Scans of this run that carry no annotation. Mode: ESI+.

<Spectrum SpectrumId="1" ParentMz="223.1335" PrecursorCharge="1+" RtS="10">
<mz>111.9686 121.0665 129.9790 149.0981 155.9768 156.9833 174.9960 177.9563 200.9722 223.1365</mz>
<I>0.925 0.145 0.440 0.177 1.000 0.325 0.179 0.841 0.931 0.222</I>
</Spectrum>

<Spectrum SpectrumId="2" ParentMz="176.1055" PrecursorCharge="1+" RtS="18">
<mz>82.0531 86.0250 88.0221 94.0530 95.0610 108.0685 134.0714 135.0792 161.0842 176.1054</mz>
<I>0.360 0.080 0.098 0.196 0.141 0.147 0.430 1.000 0.117 0.647</I>
</Spectrum>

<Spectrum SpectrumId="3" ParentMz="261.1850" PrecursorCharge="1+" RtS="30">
<mz>149.0233 150.0282 205.1254 261.1846</mz>
<I>0.562 0.052 0.220 1.000</I>
</Spectrum>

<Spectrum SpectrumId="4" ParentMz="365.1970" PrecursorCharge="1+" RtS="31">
<mz>85.0297 99.0456 174.9713 186.9715 195.1227 196.9902 234.0918 234.9926 240.1803 281.1538</mz>
<I>0.173 0.157 0.272 0.144 1.000 0.216 0.677 0.173 0.971 0.143</I>
</Spectrum>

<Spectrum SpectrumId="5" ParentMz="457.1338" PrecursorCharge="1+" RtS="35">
<mz>120.0823 140.0681 141.0735 166.0887 191.0254 237.0310 241.1084 304.0138 317.0892 457.1312</mz>
<I>0.038 0.230 0.025 0.030 0.011 0.024 0.040 0.012 0.032 1.000</I>
</Spectrum>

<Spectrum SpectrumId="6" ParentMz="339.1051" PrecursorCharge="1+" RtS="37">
<mz>95.0503 109.0654 120.0824 131.0827 166.0863 167.0719 185.0449 200.0188 261.1306 339.1046</mz>
<I>0.015 0.013 0.050 0.016 0.045 0.018 0.031 0.018 0.165 1.000</I>
</Spectrum>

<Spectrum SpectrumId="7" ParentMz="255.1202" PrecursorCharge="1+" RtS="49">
<mz>95.0506 99.0447 109.0652 121.9676 140.0680 187.0052 189.9712 193.0991 215.0612 233.0726</mz>
<I>0.349 0.439 0.363 0.307 0.682 1.000 0.315 0.435 0.808 0.322</I>
</Spectrum>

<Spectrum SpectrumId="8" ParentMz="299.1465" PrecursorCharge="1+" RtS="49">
<mz>87.0455 95.0505 99.0455 151.0410 167.0724 187.0081 187.0304 241.1085 255.0576 281.1416</mz>
<I>0.993 0.665 0.845 0.662 0.928 0.845 0.910 0.898 0.802 1.000</I>
</Spectrum>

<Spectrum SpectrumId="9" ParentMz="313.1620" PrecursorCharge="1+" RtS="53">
<mz>105.0351 149.0597 151.0389 167.0721 183.1004 257.1005 281.1029 295.1198 297.1024 297.1357</mz>
<I>0.142 1.000 0.288 0.116 0.082 0.079 0.062 0.057 0.060 0.181</I>
</Spectrum>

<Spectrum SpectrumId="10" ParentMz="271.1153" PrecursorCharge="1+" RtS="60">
<mz>85.0298 95.0505 125.0965 143.1085 149.0620 162.0825 171.0854 180.0909 181.0661 241.0896</mz>
<I>0.222 0.218 0.470 0.429 0.218 0.228 1.000 0.747 0.201 0.199</I>
</Spectrum>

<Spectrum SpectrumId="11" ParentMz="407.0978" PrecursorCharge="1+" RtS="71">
<mz>89.0610 133.0870 167.0728 181.0861 283.1749 287.1462 303.0915 327.1455 328.2385 407.0957</mz>
<I>0.022 0.022 0.119 0.021 0.137 0.182 0.050 0.066 0.057 1.000</I>
</Spectrum>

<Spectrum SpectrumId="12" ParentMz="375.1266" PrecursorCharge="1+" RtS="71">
<mz>86.0975 123.0456 137.0615 140.0698 231.0878 299.0964 311.0958 313.1251 329.1032 375.1262</mz>
<I>0.029 0.051 0.062 0.021 0.021 0.062 0.027 0.091 0.111 1.000</I>
</Spectrum>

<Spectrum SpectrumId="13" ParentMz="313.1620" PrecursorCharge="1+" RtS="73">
<mz>87.0452 95.0503 105.0348 149.0597 151.0389 215.1395 295.1202 295.1568 297.1362 297.1700</mz>
<I>0.066 0.109 0.154 1.000 0.553 0.253 0.131 0.172 0.110 0.070</I>
</Spectrum>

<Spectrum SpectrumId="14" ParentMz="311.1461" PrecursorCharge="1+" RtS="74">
<mz>99.0453 151.0390 169.0522 181.0838 267.1247 293.1420 295.0844 295.1204 295.1577 311.1454</mz>
<I>0.027 0.599 0.057 0.093 0.067 0.051 0.083 0.027 0.057 1.000</I>
</Spectrum>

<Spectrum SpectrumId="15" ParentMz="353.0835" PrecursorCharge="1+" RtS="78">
<mz>123.0453 136.0771 140.0695 143.1178 171.1155 182.0834 230.1419 287.0561 308.9051 353.0837</mz>
<I>0.034 0.035 0.054 0.381 0.133 0.053 0.040 0.034 0.046 1.000</I>
</Spectrum>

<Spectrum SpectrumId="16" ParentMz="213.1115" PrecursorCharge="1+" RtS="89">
<mz>107.0858 109.0651 111.0806 149.0960 151.0753 153.0909 169.0859 177.0909 195.1014 213.1103</mz>
<I>0.521 0.475 0.402 0.421 0.681 0.949 1.000 0.422 0.982 0.657</I>
</Spectrum>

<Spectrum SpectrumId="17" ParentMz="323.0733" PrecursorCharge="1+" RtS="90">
<mz>85.0291 95.0504 97.0298 99.0453 109.0661 135.0820 161.0230 185.0446 203.0531 307.1566</mz>
<I>0.265 0.160 0.181 0.138 0.126 0.128 0.642 1.000 0.337 0.194</I>
</Spectrum>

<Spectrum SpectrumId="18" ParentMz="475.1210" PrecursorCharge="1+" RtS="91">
<mz>86.0977 123.0459 140.0700 151.0402 182.0295 215.1301 250.2739 344.0857 345.3222 475.1203</mz>
<I>0.017 0.016 0.102 0.022 0.077 0.019 0.016 0.022 0.020 1.000</I>
</Spectrum>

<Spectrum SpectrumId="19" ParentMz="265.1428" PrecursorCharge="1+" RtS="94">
<mz>119.0857 135.0804 159.1167 161.0959 165.0909 175.0752 175.1115 187.1115 203.1065 247.1327</mz>
<I>0.598 0.888 0.534 0.613 0.588 1.000 0.541 0.686 0.807 0.827</I>
</Spectrum>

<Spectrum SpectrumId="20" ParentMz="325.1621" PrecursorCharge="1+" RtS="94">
<mz>99.0452 181.0513 239.0618 257.0724 267.1245 281.1390 307.1195 307.1568 309.1356 309.1715</mz>
<I>0.341 0.319 0.314 0.532 0.345 0.343 0.481 1.000 0.338 0.483</I>
</Spectrum>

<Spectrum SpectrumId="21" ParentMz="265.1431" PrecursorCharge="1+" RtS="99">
<mz>119.0858 135.0804 161.0982 165.0910 175.0754 187.1116 201.1274 203.1064 247.1325 265.1470</mz>
<I>0.457 0.635 0.480 0.408 0.641 0.412 0.441 0.566 0.666 1.000</I>
</Spectrum>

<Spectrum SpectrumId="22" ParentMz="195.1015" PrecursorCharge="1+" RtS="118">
<mz>95.0495 107.0494 109.0650 135.0804 137.0960 149.0959 151.0378 163.0751 167.0701 195.1042</mz>
<I>0.237 0.743 0.177 0.464 0.183 0.167 0.293 0.556 0.481 1.000</I>
</Spectrum>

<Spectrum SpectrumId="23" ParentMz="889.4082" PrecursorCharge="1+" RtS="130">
<mz>111.0442 175.0778 187.1115 193.0858 199.1116 217.1221 247.1325 248.1359 265.1431 266.1465</mz>
<I>0.062 0.032 0.037 0.102 0.038 0.051 0.189 0.033 1.000 0.182</I>
</Spectrum>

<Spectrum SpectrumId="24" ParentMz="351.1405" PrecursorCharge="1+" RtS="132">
<mz>95.0496 99.0444 109.0663 123.0445 123.0820 135.0804 149.0982 293.1360 335.1507 335.1888</mz>
<I>1.000 0.956 0.830 0.612 0.595 0.527 0.560 0.852 0.659 0.840</I>
</Spectrum>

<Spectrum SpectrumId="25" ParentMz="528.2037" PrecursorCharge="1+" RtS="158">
<mz>81.0340 109.0287 140.0467 155.0702 181.0494 182.0527 199.0599 325.0913 326.0945 343.1019</mz>
<I>0.020 0.019 0.022 0.038 1.000 0.111 0.083 0.081 0.016 0.065</I>
</Spectrum>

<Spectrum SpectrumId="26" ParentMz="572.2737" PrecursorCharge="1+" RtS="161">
<mz>163.0752 167.0701 168.0735 181.0494 181.0883 193.0858 355.1534 387.1796 405.1902 406.1935</mz>
<I>0.190 1.000 0.104 0.223 0.091 0.246 0.123 0.107 0.237 0.069</I>
</Spectrum>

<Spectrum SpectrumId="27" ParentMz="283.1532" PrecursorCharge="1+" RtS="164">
<mz>97.0651 99.0444 123.0805 125.0597 137.0960 139.0753 165.0908 183.1014 265.1425 283.1514</mz>
<I>0.148 1.000 0.110 0.132 0.105 0.115 0.171 0.202 0.114 0.566</I>
</Spectrum>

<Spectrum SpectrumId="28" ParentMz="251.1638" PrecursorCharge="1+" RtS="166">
<mz>93.0703 99.0444 123.0806 125.0962 133.1012 151.1117 169.1221 175.1117 233.1533 251.1676</mz>
<I>0.851 0.642 0.845 0.870 0.863 0.625 0.875 0.624 0.640 1.000</I>
</Spectrum>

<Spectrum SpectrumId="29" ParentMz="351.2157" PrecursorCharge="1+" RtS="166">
<mz>99.0444 109.0651 123.0805 125.0961 149.0960 153.0929 293.1786 333.2111 335.1889 351.2200</mz>
<I>0.149 0.094 0.092 0.094 0.096 0.083 0.090 0.112 0.098 1.000</I>
</Spectrum>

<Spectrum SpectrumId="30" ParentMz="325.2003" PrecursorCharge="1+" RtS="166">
<mz>93.0702 95.0495 99.0444 107.0858 109.0650 123.0805 125.0962 137.0597 149.0959 325.2038</mz>
<I>0.104 0.148 0.268 0.123 0.193 0.162 0.148 0.112 0.108 1.000</I>
</Spectrum>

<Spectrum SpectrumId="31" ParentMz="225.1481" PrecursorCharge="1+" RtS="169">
<mz>99.0444 109.1015 123.0806 137.0961 149.0960 189.0909 189.1272 207.1379 208.1414 225.1463</mz>
<I>0.288 0.124 0.130 0.272 0.208 0.140 0.136 1.000 0.176 0.547</I>
</Spectrum>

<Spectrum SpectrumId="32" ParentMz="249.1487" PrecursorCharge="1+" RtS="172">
<mz>105.0702 109.0651 135.0805 145.1012 163.1116 173.0960 189.1273 191.1063 231.1375 249.1511</mz>
<I>0.223 0.226 0.216 0.269 0.394 0.212 0.225 0.297 0.245 1.000</I>
</Spectrum>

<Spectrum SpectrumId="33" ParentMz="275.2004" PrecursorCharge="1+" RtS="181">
<mz>99.0444 107.0859 109.1014 119.0857 123.0806 125.0598 133.1012 135.0804 147.1168 149.0961</mz>
<I>0.562 0.529 0.787 0.480 0.602 0.673 0.490 0.681 0.612 1.000</I>
</Spectrum>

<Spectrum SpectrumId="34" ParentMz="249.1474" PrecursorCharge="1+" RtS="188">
<mz>85.0653 99.0444 105.0702 109.0650 123.0806 131.0856 145.1011 189.1275 191.1064 249.1503</mz>
<I>0.163 0.175 0.131 0.192 0.141 0.136 0.174 0.145 0.150 1.000</I>
</Spectrum>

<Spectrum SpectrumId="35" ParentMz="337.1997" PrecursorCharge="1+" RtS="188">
<mz>95.0496 99.0444 107.0859 109.0651 111.0807 123.0806 125.0962 135.0805 319.1943 337.1979</mz>
<I>0.041 0.056 0.038 0.055 0.037 0.045 0.041 0.036 0.040 1.000</I>
</Spectrum>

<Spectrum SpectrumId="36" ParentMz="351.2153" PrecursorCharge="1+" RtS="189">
<mz>99.0444 107.0858 109.0650 123.0806 125.0961 149.0959 153.0909 293.1716 333.2102 351.2202</mz>
<I>0.047 0.035 0.054 0.041 0.038 0.033 0.032 0.050 0.042 1.000</I>
</Spectrum>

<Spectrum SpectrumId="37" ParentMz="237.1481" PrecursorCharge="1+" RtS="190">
<mz>93.0713 107.0858 109.0650 139.0753 149.0962 151.0753 153.0909 193.0838 219.1376 237.1511</mz>
<I>0.279 0.291 0.458 0.599 0.283 0.387 0.346 0.382 0.484 1.000</I>
</Spectrum>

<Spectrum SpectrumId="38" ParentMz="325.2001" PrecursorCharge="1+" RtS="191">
<mz>95.0495 99.0444 107.0858 109.0651 123.0805 125.0962 137.0597 163.0751 251.1615 325.2040</mz>
<I>0.340 0.686 0.395 0.447 0.412 0.419 0.581 0.463 0.696 1.000</I>
</Spectrum>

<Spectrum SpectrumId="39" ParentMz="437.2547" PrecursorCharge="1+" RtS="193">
<mz>99.0444 107.0859 109.0650 123.0805 125.0962 149.0963 217.1466 245.1419 419.2451 437.2520</mz>
<I>0.039 0.030 0.042 0.038 0.052 0.029 0.031 0.033 0.043 1.000</I>
</Spectrum>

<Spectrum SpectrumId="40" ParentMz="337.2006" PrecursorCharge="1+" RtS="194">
<mz>95.0496 95.0870 99.0445 107.0859 109.0651 123.0805 153.0930 279.1566 319.1947 337.1980</mz>
<I>0.042 0.041 0.055 0.039 0.050 0.041 0.039 0.056 0.048 1.000</I>
</Spectrum>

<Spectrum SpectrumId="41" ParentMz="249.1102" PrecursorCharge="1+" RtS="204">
<mz>85.0653 93.0703 99.0444 107.0494 107.0858 109.0663 123.0805 145.1011 233.1534 249.1139</mz>
<I>0.084 0.069 0.082 0.068 0.061 0.060 0.067 0.068 0.060 1.000</I>
</Spectrum>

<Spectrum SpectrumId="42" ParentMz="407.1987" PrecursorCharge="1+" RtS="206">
<mz>99.0444 109.0651 123.0440 123.0806 125.0962 149.0961 165.0906 227.1312 373.1935 389.1997</mz>
<I>0.954 0.864 0.922 0.786 1.000 0.700 0.713 0.909 0.695 0.772</I>
</Spectrum>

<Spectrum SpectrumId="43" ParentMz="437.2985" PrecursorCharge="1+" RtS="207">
<mz>95.0497 99.0444 107.0857 109.0651 123.0806 125.0961 153.0907 167.0702 419.2842 437.2933</mz>
<I>0.024 0.033 0.026 0.028 0.027 0.037 0.022 0.024 0.046 1.000</I>
</Spectrum>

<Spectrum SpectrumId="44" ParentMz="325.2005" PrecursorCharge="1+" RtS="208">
<mz>83.0497 91.0557 95.0859 99.0455 107.0858 109.0651 123.0806 125.0977 183.1015 325.2032</mz>
<I>0.704 0.558 0.519 0.727 0.607 0.520 0.703 0.542 1.000 0.518</I>
</Spectrum>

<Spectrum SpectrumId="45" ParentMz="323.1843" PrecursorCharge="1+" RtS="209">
<mz>83.0497 99.0444 107.0858 109.0651 123.0805 125.0962 135.0804 149.0960 153.0909 323.1883</mz>
<I>0.323 0.318 0.276 0.320 0.344 0.265 0.405 0.268 0.268 1.000</I>
</Spectrum>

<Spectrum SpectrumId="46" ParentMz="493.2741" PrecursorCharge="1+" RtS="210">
<mz>95.0495 99.0444 107.0859 109.0651 123.0807 125.0963 151.0751 227.1313 475.2676 493.2768</mz>
<I>0.053 0.071 0.074 0.071 0.066 0.093 0.047 0.090 0.085 1.000</I>
</Spectrum>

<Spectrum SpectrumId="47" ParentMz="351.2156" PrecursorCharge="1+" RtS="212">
<mz>99.0444 107.0858 149.0961 167.1064 183.1016 209.1169 251.1251 293.1741 333.2050 351.2141</mz>
<I>0.093 0.070 0.078 0.072 0.110 0.116 0.101 0.176 0.109 1.000</I>
</Spectrum>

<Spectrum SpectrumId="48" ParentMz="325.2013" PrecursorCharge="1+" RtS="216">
<mz>93.0703 95.0860 97.0652 99.0444 107.0858 109.0651 121.0650 123.0806 137.0597 163.1116</mz>
<I>0.684 0.688 0.703 1.000 0.769 0.750 0.847 0.675 0.854 0.999</I>
</Spectrum>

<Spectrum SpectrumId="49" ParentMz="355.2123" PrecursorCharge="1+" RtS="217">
<mz>83.0861 107.0859 111.0807 125.0961 137.0596 167.0702 236.2005 254.2110 327.1225 355.2169</mz>
<I>0.542 0.555 0.531 0.704 0.648 0.706 0.546 0.790 0.562 1.000</I>
</Spectrum>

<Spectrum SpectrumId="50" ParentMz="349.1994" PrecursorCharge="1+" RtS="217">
<mz>99.0445 107.0858 109.0651 149.0960 175.0731 183.1016 233.1150 293.1742 333.2111 349.1983</mz>
<I>0.088 0.056 0.060 0.053 0.067 0.074 0.067 0.066 0.079 1.000</I>
</Spectrum>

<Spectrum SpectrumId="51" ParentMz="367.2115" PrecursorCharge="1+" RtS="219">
<mz>93.0704 95.0860 99.0444 101.0601 107.0858 109.0650 123.0805 125.0962 349.2043 367.2090</mz>
<I>0.061 0.065 0.113 0.096 0.063 0.059 0.062 0.061 0.061 1.000</I>
</Spectrum>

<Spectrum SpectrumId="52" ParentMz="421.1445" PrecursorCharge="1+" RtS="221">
<mz>95.0860 99.0444 107.0871 109.0650 109.1014 123.0805 125.0963 135.0821 229.1466 421.1455</mz>
<I>0.050 0.046 0.044 0.038 0.039 0.037 0.043 0.035 0.038 1.000</I>
</Spectrum>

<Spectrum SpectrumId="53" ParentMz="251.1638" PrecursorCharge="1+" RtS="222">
<mz>85.0653 93.0703 107.0858 109.0650 123.0805 125.0961 133.1011 151.1116 169.1223 251.1669</mz>
<I>0.469 0.881 0.476 0.482 0.458 0.444 0.822 0.502 0.429 1.000</I>
</Spectrum>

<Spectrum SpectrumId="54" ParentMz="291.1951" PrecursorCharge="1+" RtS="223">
<mz>93.0703 95.0859 99.0444 107.0858 109.0651 119.0857 121.1013 123.0805 125.0962 149.0960</mz>
<I>0.766 0.678 0.809 1.000 0.707 0.723 0.686 0.875 0.689 0.872</I>
</Spectrum>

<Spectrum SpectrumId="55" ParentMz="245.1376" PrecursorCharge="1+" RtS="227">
<mz>81.0704 83.0860 97.1015 107.0857 124.0871 125.0961 171.1014 189.1119 226.1798 227.1831</mz>
<I>0.146 0.264 0.744 0.284 0.174 1.000 0.156 0.830 0.463 0.155</I>
</Spectrum>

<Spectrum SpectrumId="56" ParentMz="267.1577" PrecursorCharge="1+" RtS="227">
<mz>81.0704 93.0713 95.0859 99.0443 99.0808 107.0857 123.0820 209.1169 249.1482 267.1565</mz>
<I>0.157 0.140 0.163 0.155 0.134 0.186 0.140 0.259 0.219 1.000</I>
</Spectrum>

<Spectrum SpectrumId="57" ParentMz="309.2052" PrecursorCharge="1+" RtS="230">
<mz>95.0859 99.0444 99.0808 107.0858 109.1014 123.0805 125.0962 167.0701 291.1946 309.2091</mz>
<I>0.523 0.765 0.579 0.627 0.554 0.660 0.625 0.570 0.992 1.000</I>
</Spectrum>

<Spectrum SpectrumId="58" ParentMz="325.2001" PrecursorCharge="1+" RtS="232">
<mz>83.0496 93.0703 95.0859 99.0444 107.0858 123.0806 125.0961 137.0598 153.0908 325.2047</mz>
<I>0.778 0.545 0.651 1.000 0.654 0.651 0.636 0.623 0.539 0.523</I>
</Spectrum>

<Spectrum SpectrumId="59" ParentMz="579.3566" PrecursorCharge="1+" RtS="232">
<mz>95.0860 109.0652 125.0961 137.0598 167.0700 181.0494 463.2692 521.3110 561.3422 579.3520</mz>
<I>0.041 0.040 0.067 0.038 0.056 0.039 0.062 0.051 0.041 1.000</I>
</Spectrum>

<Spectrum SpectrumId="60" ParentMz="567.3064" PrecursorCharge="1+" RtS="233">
<mz>99.0445 107.0858 109.0651 123.0821 125.0962 137.0598 167.0701 184.0734 251.1253 351.1770</mz>
<I>0.663 0.661 0.593 0.689 0.822 0.722 0.800 0.814 1.000 0.971</I>
</Spectrum>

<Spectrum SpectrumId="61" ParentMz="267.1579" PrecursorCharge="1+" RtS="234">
<mz>81.0704 93.0703 95.0859 99.0444 107.0858 121.1013 125.0963 209.1170 249.1523 267.1564</mz>
<I>0.128 0.129 0.130 0.153 0.134 0.128 0.119 0.217 0.160 1.000</I>
</Spectrum>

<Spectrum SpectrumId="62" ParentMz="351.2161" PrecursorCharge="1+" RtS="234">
<mz>93.0703 95.0859 99.0444 107.0858 109.0650 123.0805 125.0962 165.0931 333.2105 351.2141</mz>
<I>0.093 0.095 0.124 0.111 0.099 0.108 0.101 0.086 0.098 1.000</I>
</Spectrum>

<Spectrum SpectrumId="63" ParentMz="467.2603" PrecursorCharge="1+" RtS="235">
<mz>95.0505 95.0859 99.0444 107.0858 109.0651 123.0439 123.0806 125.0961 165.0896 467.2671</mz>
<I>0.198 0.201 0.826 0.254 0.270 0.309 0.214 0.240 0.313 1.000</I>
</Spectrum>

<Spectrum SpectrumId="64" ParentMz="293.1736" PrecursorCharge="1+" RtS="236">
<mz>81.0704 93.0703 95.0860 99.0444 107.0858 123.0805 147.1167 149.0961 275.2047 293.1775</mz>
<I>0.278 0.275 0.358 0.399 0.409 0.335 0.283 0.312 0.276 1.000</I>
</Spectrum>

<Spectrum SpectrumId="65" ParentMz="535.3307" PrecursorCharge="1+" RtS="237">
<mz>107.0857 123.0807 125.0962 137.0597 309.1663 335.1819 419.2438 477.2860 517.3184 535.3283</mz>
<I>0.034 0.028 0.052 0.038 0.039 0.039 0.041 0.048 0.052 1.000</I>
</Spectrum>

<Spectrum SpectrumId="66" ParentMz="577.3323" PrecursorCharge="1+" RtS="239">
<mz>97.0652 99.0445 107.0858 123.0821 125.0962 139.0752 167.0701 227.1310 463.2682 577.3354</mz>
<I>0.084 0.066 0.071 0.069 0.102 0.065 0.056 0.061 0.078 1.000</I>
</Spectrum>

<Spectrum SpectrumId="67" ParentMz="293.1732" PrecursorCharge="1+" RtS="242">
<mz>93.0703 95.0859 99.0444 107.0858 109.0651 123.0805 125.0961 127.1118 133.1012 149.0960</mz>
<I>0.803 0.922 1.000 0.865 0.678 0.723 0.667 0.660 0.641 0.848</I>
</Spectrum>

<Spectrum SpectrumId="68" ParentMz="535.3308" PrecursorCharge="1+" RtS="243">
<mz>95.0860 107.0858 125.0961 137.0597 335.1818 401.2169 419.2426 477.2863 517.3204 535.3284</mz>
<I>0.036 0.043 0.071 0.048 0.049 0.043 0.036 0.040 0.047 1.000</I>
</Spectrum>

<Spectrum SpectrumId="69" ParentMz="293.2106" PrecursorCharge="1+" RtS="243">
<mz>81.0704 93.0703 95.0859 99.0444 99.0808 107.0858 121.1013 123.0806 149.0960 209.1170</mz>
<I>0.637 0.709 0.822 0.871 0.703 0.941 0.704 0.743 1.000 0.990</I>
</Spectrum>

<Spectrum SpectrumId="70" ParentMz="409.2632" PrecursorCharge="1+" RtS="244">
<mz>95.0860 99.0444 107.0858 109.0650 109.1027 123.0805 125.0962 127.1118 155.1065 409.2632</mz>
<I>0.258 0.382 0.374 0.278 0.223 0.314 0.349 0.256 0.234 1.000</I>
</Spectrum>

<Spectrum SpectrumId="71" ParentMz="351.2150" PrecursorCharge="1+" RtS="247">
<mz>81.0704 93.0703 95.0859 99.0444 107.0858 109.0652 123.0806 125.0961 333.2105 351.2139</mz>
<I>0.035 0.040 0.053 0.046 0.048 0.036 0.038 0.035 0.037 1.000</I>
</Spectrum>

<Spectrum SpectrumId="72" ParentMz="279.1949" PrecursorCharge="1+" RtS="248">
<mz>81.0705 91.0546 95.0859 105.0702 107.0858 109.0651 125.0962 133.1012 149.0233 279.1984</mz>
<I>0.509 0.424 0.500 0.579 0.462 1.000 0.607 0.438 0.499 0.989</I>
</Spectrum>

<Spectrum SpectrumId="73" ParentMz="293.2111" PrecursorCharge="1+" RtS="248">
<mz>93.0703 95.0496 95.0859 107.0858 109.1014 119.0857 123.0806 127.1118 149.0961 151.1117</mz>
<I>0.651 0.773 0.646 0.884 0.563 0.556 0.672 0.720 0.574 1.000</I>
</Spectrum>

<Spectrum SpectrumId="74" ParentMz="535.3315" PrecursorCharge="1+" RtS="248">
<mz>99.0445 107.0859 109.0651 125.0963 137.0597 227.1271 335.1825 419.2420 477.2841 535.3281</mz>
<I>0.043 0.053 0.050 0.085 0.051 0.051 0.060 0.064 0.066 1.000</I>
</Spectrum>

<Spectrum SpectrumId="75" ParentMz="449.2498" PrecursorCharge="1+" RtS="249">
<mz>99.0444 107.0859 109.0650 123.0805 125.0963 189.1145 191.1050 193.1200 227.1311 351.2145</mz>
<I>0.685 0.655 0.671 0.601 1.000 0.576 0.600 0.953 0.795 0.815</I>
</Spectrum>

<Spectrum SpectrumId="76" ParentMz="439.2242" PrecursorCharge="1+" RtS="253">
<mz>93.0703 95.0496 95.0860 99.0445 107.0858 109.0650 109.1014 125.0962 149.0961 227.1310</mz>
<I>0.709 0.707 1.000 0.628 0.809 0.649 0.667 0.782 0.896 0.723</I>
</Spectrum>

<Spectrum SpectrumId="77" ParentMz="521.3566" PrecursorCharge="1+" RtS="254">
<mz>93.0703 99.0445 107.0859 109.0651 109.1015 123.0421 125.0962 133.1029 149.0959 521.3518</mz>
<I>0.064 0.067 0.110 0.075 0.080 0.074 0.108 0.068 0.067 1.000</I>
</Spectrum>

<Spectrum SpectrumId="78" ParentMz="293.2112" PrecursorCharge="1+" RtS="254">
<mz>93.0703 95.0496 95.0859 99.0808 107.0858 133.1012 149.0961 151.1117 275.2001 277.1479</mz>
<I>0.348 0.344 0.453 0.402 0.399 0.333 0.408 0.586 1.000 0.333</I>
</Spectrum>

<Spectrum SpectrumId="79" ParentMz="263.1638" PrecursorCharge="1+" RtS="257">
<mz>95.0496 99.0444 107.0858 123.0442 133.0648 151.0773 163.1116 193.0858 205.1222 263.1678</mz>
<I>0.383 0.684 0.288 0.331 0.445 0.676 1.000 0.922 0.372 0.723</I>
</Spectrum>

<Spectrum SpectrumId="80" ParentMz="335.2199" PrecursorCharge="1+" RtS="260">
<mz>81.0704 93.0703 95.0860 107.0858 109.0651 123.0807 125.0961 151.1134 317.2148 335.2246</mz>
<I>0.050 0.044 0.061 0.070 0.045 0.051 0.061 0.047 0.049 1.000</I>
</Spectrum>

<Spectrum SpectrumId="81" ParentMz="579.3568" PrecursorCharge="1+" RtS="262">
<mz>83.0860 107.0859 125.0963 213.1115 227.1275 363.2142 437.2515 463.2660 521.3090 579.3525</mz>
<I>0.099 0.133 0.211 0.125 0.105 0.111 0.136 0.177 0.123 1.000</I>
</Spectrum>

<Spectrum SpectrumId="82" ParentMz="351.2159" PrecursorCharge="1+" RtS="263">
<mz>81.0704 93.0703 95.0860 99.0444 107.0858 109.1015 123.0805 125.0962 151.1118 351.2198</mz>
<I>0.201 0.407 0.240 0.195 0.260 0.174 0.201 0.208 0.182 1.000</I>
</Spectrum>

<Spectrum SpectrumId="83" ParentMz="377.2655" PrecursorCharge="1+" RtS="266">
<mz>95.0859 107.0858 125.0961 209.1170 238.2163 240.2319 274.1646 274.1929 275.1963 276.1898</mz>
<I>0.049 0.052 0.045 0.049 0.132 0.247 0.045 1.000 0.203 0.241</I>
</Spectrum>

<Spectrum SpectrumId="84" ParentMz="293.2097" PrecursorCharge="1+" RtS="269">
<mz>81.0704 93.0704 95.0859 107.0858 109.1015 121.1013 123.0806 125.0962 177.1637 275.2045</mz>
<I>0.771 0.848 0.917 1.000 0.626 0.919 0.697 0.822 0.843 0.782</I>
</Spectrum>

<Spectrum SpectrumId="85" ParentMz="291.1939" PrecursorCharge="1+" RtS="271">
<mz>81.0705 93.0704 95.0860 107.0858 123.0806 133.1013 135.0805 151.1118 273.1840 275.2046</mz>
<I>0.830 0.833 0.804 0.870 0.727 0.688 0.823 0.824 0.713 1.000</I>
</Spectrum>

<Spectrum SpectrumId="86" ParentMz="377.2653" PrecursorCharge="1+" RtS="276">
<mz>81.0704 95.0860 97.1016 99.0444 107.0858 121.1014 125.0961 274.1929 275.1963 276.1898</mz>
<I>0.021 0.027 0.022 0.024 0.029 0.024 0.036 1.000 0.205 0.243</I>
</Spectrum>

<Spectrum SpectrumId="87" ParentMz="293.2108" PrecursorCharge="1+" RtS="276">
<mz>81.0704 93.0703 95.0859 107.0858 121.1013 125.0962 133.1012 149.0960 151.1116 275.2001</mz>
<I>0.424 0.384 0.388 0.565 0.379 0.412 0.359 0.540 0.430 1.000</I>
</Spectrum>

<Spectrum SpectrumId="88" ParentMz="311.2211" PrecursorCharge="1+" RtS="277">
<mz>81.0704 93.0703 95.0860 99.0444 107.0858 109.1015 127.1118 155.1066 275.2001 293.2154</mz>
<I>0.713 0.625 0.754 0.535 0.560 0.569 1.000 0.999 0.659 0.743</I>
</Spectrum>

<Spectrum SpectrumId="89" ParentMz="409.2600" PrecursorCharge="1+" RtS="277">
<mz>81.0705 95.0860 99.0444 107.0858 109.0651 109.1014 121.1013 123.0440 125.0963 409.2582</mz>
<I>0.131 0.166 0.195 0.170 0.126 0.122 0.119 0.112 0.159 1.000</I>
</Spectrum>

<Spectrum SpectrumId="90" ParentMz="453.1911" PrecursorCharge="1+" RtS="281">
<mz>81.0704 93.0704 95.0861 99.0444 107.0859 109.1014 121.1015 125.0964 133.1012 453.1893</mz>
<I>0.221 0.194 0.234 0.200 0.236 0.249 0.161 0.185 0.163 1.000</I>
</Spectrum>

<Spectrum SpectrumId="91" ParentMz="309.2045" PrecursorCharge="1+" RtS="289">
<mz>81.0704 93.0703 95.0860 99.0445 107.0859 109.1015 123.0805 249.0654 291.1950 309.2041</mz>
<I>0.434 0.431 0.544 0.906 0.380 0.351 0.404 0.411 0.734 1.000</I>
</Spectrum>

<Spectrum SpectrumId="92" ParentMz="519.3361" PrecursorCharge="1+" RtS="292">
<mz>81.0705 93.0703 95.0860 107.0858 109.1013 121.1013 123.0806 125.0962 149.0958 519.3332</mz>
<I>0.050 0.051 0.063 0.073 0.060 0.047 0.045 0.080 0.045 1.000</I>
</Spectrum>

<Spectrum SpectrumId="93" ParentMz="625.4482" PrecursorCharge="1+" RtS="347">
<mz>81.0704 93.0703 95.0859 107.0858 109.1014 121.1013 137.1324 283.2630 293.1744 625.4462</mz>
<I>0.715 0.729 1.000 0.804 0.896 0.619 0.608 0.569 0.731 0.551</I>
</Spectrum>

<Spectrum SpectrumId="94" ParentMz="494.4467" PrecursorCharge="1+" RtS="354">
<mz>85.0999 87.0428 89.0584 89.0646 133.0839 177.1124 239.1484 369.2973 370.3005 449.3833</mz>
<I>0.094 0.427 0.407 0.085 0.287 0.083 0.111 1.000 0.275 0.132</I>
</Spectrum>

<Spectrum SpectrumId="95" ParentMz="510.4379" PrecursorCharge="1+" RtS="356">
<mz>85.0776 85.1027 89.0613 95.0872 109.1030 133.0879 177.1125 283.1804 471.2469 493.4114</mz>
<I>0.612 0.217 1.000 0.118 0.108 0.544 0.146 0.172 0.103 0.114</I>
</Spectrum>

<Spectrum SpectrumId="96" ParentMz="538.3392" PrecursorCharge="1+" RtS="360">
<mz>85.1017 87.0447 89.0602 133.0859 413.3234 414.3268 415.3291 457.3494 458.3529 459.3549</mz>
<I>0.016 0.020 0.059 0.036 1.000 0.274 0.027 0.211 0.183 0.034</I>
</Spectrum>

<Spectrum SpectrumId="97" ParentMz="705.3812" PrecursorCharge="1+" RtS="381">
<mz>85.0773 89.0611 133.0860 258.8716 471.3647 495.2664 515.3894 585.4325 626.5187 705.3826</mz>
<I>0.054 0.120 0.080 0.109 0.118 0.054 0.069 0.097 0.080 1.000</I>
</Spectrum>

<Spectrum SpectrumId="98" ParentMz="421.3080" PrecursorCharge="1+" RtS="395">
<mz>89.0603 152.9965 162.9811 180.9894 309.1841 310.1934 357.2097 365.2473 366.2504 421.3091</mz>
<I>0.024 0.012 0.013 0.072 0.054 0.013 0.018 0.166 0.052 1.000</I>
</Spectrum>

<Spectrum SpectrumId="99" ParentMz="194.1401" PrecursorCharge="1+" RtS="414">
<mz>85.0766 110.0715 111.0919 112.0872 136.0869 149.0821 151.0997 153.1132 177.1133 194.1427</mz>
<I>0.417 0.585 0.684 1.000 0.919 0.594 0.449 0.498 0.670 0.813</I>
</Spectrum>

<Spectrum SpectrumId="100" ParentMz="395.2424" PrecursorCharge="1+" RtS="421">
<mz>85.0772 89.0609 110.0726 112.0880 133.0873 159.0116 303.2328 349.2339 350.2404 395.2404</mz>
<I>0.051 0.049 0.039 0.062 0.056 0.038 0.071 0.386 0.068 1.000</I>
</Spectrum>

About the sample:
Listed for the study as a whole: Homo sapiens, environmental samples
Mass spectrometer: Orbitrap (Q-Exactive)
Preparation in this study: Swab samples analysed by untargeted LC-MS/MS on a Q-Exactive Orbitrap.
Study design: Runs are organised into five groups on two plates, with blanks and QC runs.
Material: swab
Repository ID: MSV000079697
